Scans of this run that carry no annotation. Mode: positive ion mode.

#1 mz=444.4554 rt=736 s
Peak m/z | Abund
:-: | :-:
110.1023 | 12
124.0834 | 14
132.1026 | 11
148.0875 | 9
151.0948 | 10
166.1233 | 8
263.1162 | 9
263.1517 | 8
274.8914 | 9
285.0653 | 9
301.1435 | 12
309.1190 | 9
315.1911 | 9
328.2000 | 10
399.2847 | 7
403.4742 | 11
442.5060 | 9
444.4541 | 100

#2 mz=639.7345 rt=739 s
Peak m/z | Abund
:-: | :-:
123.1094 | 26
130.0849 | 30
132.1223 | 100
133.1040 | 26
135.0837 | 32
145.1174 | 28
172.1038 | 26
227.2834 | 28
268.3362 | 28
278.3274 | 38
283.3008 | 33
307.3112 | 26
369.2487 | 30
520.6628 | 58
537.6497 | 26
583.6956 | 30
637.6229 | 60
637.6532 | 41

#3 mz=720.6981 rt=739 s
Peak m/z | Abund
:-: | :-:
114.1134 | 9
123.1336 | 8
151.0902 | 8
167.0920 | 7
184.0205 | 8
184.0994 | 100
187.1239 | 8
213.1425 | 7
214.1514 | 7
307.2171 | 7
361.3255 | 11
429.4008 | 8
522.6699 | 38
522.7429 | 8
523.6779 | 11
550.6956 | 8
718.8654 | 10
718.9133 | 20

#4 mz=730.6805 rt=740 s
Peak m/z | Abund
:-: | :-:
97.1159 | 13
184.1004 | 100
220.0651 | 11
224.2130 | 13
250.1213 | 11
289.3319 | 11
337.3286 | 15
337.9241 | 10
339.3348 | 69
340.3367 | 24
341.3525 | 15
392.3491 | 16
522.6732 | 26
527.7590 | 10
595.1239 | 14
716.8630 | 15
727.5183 | 11
727.7084 | 13

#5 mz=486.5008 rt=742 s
Peak m/z | Abund
:-: | :-:
115.0883 | 10
124.1190 | 14
132.1024 | 7
135.0848 | 11
227.2593 | 8
254.2872 | 10
255.2826 | 7
258.2831 | 7
266.8960 | 7
283.3164 | 7
311.1146 | 9
324.3585 | 8
427.2608 | 8
465.5148 | 9
482.7809 | 7
483.5426 | 20
484.5319 | 28
486.5063 | 100

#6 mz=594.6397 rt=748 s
Peak m/z | Abund
:-: | :-:
254.2815 | 79
255.2881 | 20
256.2612 | 15
268.2993 | 26
269.3026 | 17
282.3138 | 100
283.3135 | 19
284.2946 | 21
310.3098 | 22
328.3164 | 32
350.3814 | 18
464.5225 | 20
482.5191 | 16
483.5288 | 17
492.5522 | 45
536.5671 | 15
540.5853 | 16
592.6614 | 22

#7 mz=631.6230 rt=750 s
Peak m/z | Abund
:-: | :-:
52.9257 | 9
123.0902 | 17
124.0870 | 100
125.0828 | 26
126.0865 | 11
126.1116 | 10
166.0977 | 10
172.0969 | 8
188.1011 | 9
207.1275 | 10
209.1550 | 9
239.1790 | 8
264.2680 | 16
266.2797 | 17
268.3005 | 9
510.5568 | 9
530.5239 | 9
629.6523 | 9

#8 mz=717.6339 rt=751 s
Peak m/z | Abund
:-: | :-:
85.9388 | 12
111.0889 | 13
136.9623 | 12
155.1754 | 11
165.1127 | 13
184.0727 | 100
184.1659 | 11
207.1276 | 19
210.1188 | 14
249.1454 | 11
355.1864 | 12
467.5439 | 11
510.5637 | 12
577.5154 | 17
710.1257 | 11
715.6169 | 14
715.7905 | 11
717.6342 | 67

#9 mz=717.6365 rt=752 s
Peak m/z | Abund
:-: | :-:
78.8992 | 12
91.0562 | 12
98.0695 | 11
124.0899 | 15
138.0998 | 11
184.0714 | 100
209.1040 | 20
210.1418 | 14
213.0999 | 13
301.0603 | 12
323.2466 | 20
496.5543 | 13
508.5410 | 14
510.5528 | 13
522.5905 | 23
714.4490 | 17
714.7928 | 12
717.6361 | 64

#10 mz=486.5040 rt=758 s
Peak m/z | Abund
:-: | :-:
111.0849 | 11
120.9878 | 14
121.0665 | 18
136.1195 | 16
226.2536 | 20
230.2507 | 13
242.2911 | 15
255.2823 | 23
256.2834 | 12
259.2712 | 12
300.2787 | 13
403.3629 | 11
445.3880 | 12
465.5147 | 28
465.5673 | 12
483.5327 | 58
484.5346 | 36
486.4997 | 100

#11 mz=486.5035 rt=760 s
Peak m/z | Abund
:-: | :-:
95.0869 | 15
205.0785 | 14
226.2469 | 13
227.2574 | 18
253.9787 | 13
254.2831 | 16
267.2856 | 13
283.3220 | 26
284.3174 | 15
297.3303 | 15
323.3638 | 16
324.3654 | 19
403.4104 | 12
465.5228 | 21
483.3747 | 13
483.5398 | 60
484.5357 | 56
486.5042 | 100

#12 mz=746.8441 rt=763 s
Peak m/z | Abund
:-: | :-:
134.0170 | 4
176.0646 | 4
184.0724 | 100
267.1618 | 5
293.1153 | 4
307.2971 | 5
510.5655 | 6
511.5668 | 4
521.4483 | 5
522.5974 | 14
523.5959 | 11
603.5298 | 4
605.5506 | 19
606.5441 | 5
617.6137 | 4
618.4883 | 5
744.8318 | 12
746.8448 | 13

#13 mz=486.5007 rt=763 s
Peak m/z | Abund
:-: | :-:
101.0624 | 22
226.2500 | 18
227.2575 | 22
229.2709 | 20
230.2545 | 15
241.2829 | 13
254.2849 | 12
255.2855 | 23
258.2794 | 12
282.3163 | 12
283.3174 | 21
389.1533 | 12
429.8523 | 12
465.5232 | 19
466.1927 | 12
483.5331 | 83
484.5375 | 60
486.5042 | 100

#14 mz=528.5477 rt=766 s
Peak m/z | Abund
:-: | :-:
165.1610 | 9
170.8704 | 8
227.2495 | 12
242.2841 | 7
263.2382 | 7
282.3156 | 13
286.3179 | 7
436.4927 | 14
458.4588 | 8
462.3631 | 8
476.4281 | 7
507.5654 | 9
524.3750 | 7
525.6039 | 100
526.3569 | 10
526.5297 | 11
526.6085 | 17
528.5459 | 48

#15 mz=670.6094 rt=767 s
Peak m/z | Abund
:-: | :-:
262.2546 | 14
264.1904 | 14
264.2711 | 15
304.1824 | 20
311.3344 | 15
356.3819 | 12
424.3470 | 15
454.5107 | 13
482.5216 | 14
494.5553 | 15
495.5637 | 18
511.4509 | 15
523.6013 | 14
523.6378 | 13
536.5815 | 32
667.6201 | 17
668.5959 | 13
670.6036 | 100

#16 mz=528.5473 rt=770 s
Peak m/z | Abund
:-: | :-:
107.0850 | 8
171.1146 | 5
198.2218 | 5
221.8759 | 5
238.2599 | 6
240.2683 | 5
254.2810 | 9
269.2994 | 12
271.3245 | 8
283.3042 | 6
466.7500 | 5
507.5204 | 5
525.6042 | 100
525.6711 | 5
526.5418 | 6
526.5883 | 9
526.6594 | 5
528.5497 | 37

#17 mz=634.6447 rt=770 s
Peak m/z | Abund
:-: | :-:
266.2834 | 25
267.2905 | 26
268.2574 | 18
268.2988 | 100
269.3013 | 29
279.1684 | 15
282.3172 | 11
283.2801 | 11
284.2942 | 17
286.3060 | 24
366.3663 | 19
507.5696 | 11
522.5905 | 18
536.5843 | 12
614.6204 | 11
616.6339 | 14
617.6472 | 16
618.6603 | 18

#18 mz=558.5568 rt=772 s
Peak m/z | Abund
:-: | :-:
184.9812 | 7
214.1107 | 6
216.9238 | 8
243.2503 | 7
247.0973 | 7
254.2823 | 9
283.3139 | 10
293.2068 | 6
297.7101 | 9
309.1358 | 7
350.2098 | 7
368.2280 | 7
409.2876 | 8
512.3955 | 7
512.5170 | 6
531.4083 | 6
555.4422 | 6
558.5538 | 100

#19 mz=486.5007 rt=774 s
Peak m/z | Abund
:-: | :-:
93.0662 | 11
125.0905 | 10
158.9592 | 11
173.1490 | 11
231.2505 | 14
254.2842 | 15
255.2874 | 26
259.2916 | 10
278.1765 | 10
283.3211 | 16
284.3168 | 13
337.1690 | 11
365.3463 | 11
375.3262 | 11
466.5225 | 14
483.5340 | 80
484.5352 | 52
486.5009 | 100

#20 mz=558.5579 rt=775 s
Peak m/z | Abund
:-: | :-:
96.0642 | 9
115.0731 | 7
117.0926 | 7
124.0855 | 12
216.9757 | 7
227.2857 | 7
257.1496 | 7
268.2708 | 7
279.1489 | 7
281.0984 | 6
286.0805 | 6
299.3038 | 7
397.2729 | 7
511.7392 | 7
518.5652 | 7
556.5159 | 9
556.5654 | 9
558.5585 | 100

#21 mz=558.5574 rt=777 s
Peak m/z | Abund
:-: | :-:
109.0742 | 7
117.0496 | 7
152.0907 | 7
177.1185 | 8
216.9240 | 6
255.2804 | 9
258.2729 | 7
287.2000 | 6
287.3011 | 6
327.2424 | 6
351.2785 | 8
362.3246 | 8
378.2318 | 10
497.3979 | 7
552.8925 | 7
555.5590 | 6
556.5728 | 8
558.5583 | 100

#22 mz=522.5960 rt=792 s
Peak m/z | Abund
:-: | :-:
106.0706 | 2
133.0843 | 2
155.0144 | 4
167.9779 | 3
184.0725 | 13
184.1254 | 3
185.0679 | 3
199.1075 | 3
214.0033 | 2
241.0822 | 3
338.1664 | 3
339.2822 | 4
379.3267 | 3
434.1407 | 3
437.0281 | 3
464.5183 | 3
520.5952 | 3
522.5972 | 100

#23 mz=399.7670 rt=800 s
Peak m/z | Abund
:-: | :-:
184.0705 | 19
232.9241 | 33
240.0339 | 18
256.0019 | 21
265.2708 | 18
295.1923 | 20
313.2029 | 77
314.2121 | 22
321.2070 | 43
331.2144 | 94
332.2200 | 19
337.2006 | 100
338.2018 | 19
339.2191 | 82
355.2055 | 18
357.2265 | 65
362.2506 | 24
379.2449 | 23

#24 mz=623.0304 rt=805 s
Peak m/z | Abund
:-: | :-:
129.0631 | 20
141.1035 | 20
263.1221 | 19
291.9182 | 23
348.8533 | 20
372.2209 | 25
377.7561 | 20
422.9069 | 19
428.3529 | 20
455.8466 | 24
458.2136 | 23
475.9899 | 34
477.9871 | 20
482.0109 | 21
520.8849 | 21
524.7756 | 23
538.7144 | 19
623.0310 | 100

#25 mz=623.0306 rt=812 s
Peak m/z | Abund
:-: | :-:
129.0610 | 40
214.9086 | 26
215.0397 | 27
263.1384 | 28
305.9568 | 31
330.9926 | 25
331.9572 | 31
371.9988 | 25
413.9751 | 29
425.0233 | 28
441.1975 | 24
452.8641 | 38
522.8062 | 27
530.9642 | 24
540.0052 | 100
558.0363 | 35
579.7735 | 35
623.0349 | 68

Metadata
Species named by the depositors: Pseudomonas aeruginosa group
Acquired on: maXis
Study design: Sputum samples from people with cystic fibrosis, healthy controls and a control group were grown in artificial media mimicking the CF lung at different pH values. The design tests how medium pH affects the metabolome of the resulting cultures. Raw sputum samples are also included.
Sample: material: sputum (uncultured); health: cystic fibrosis
Study: WinCF pH Experiments
Tags: cystic fibrosis
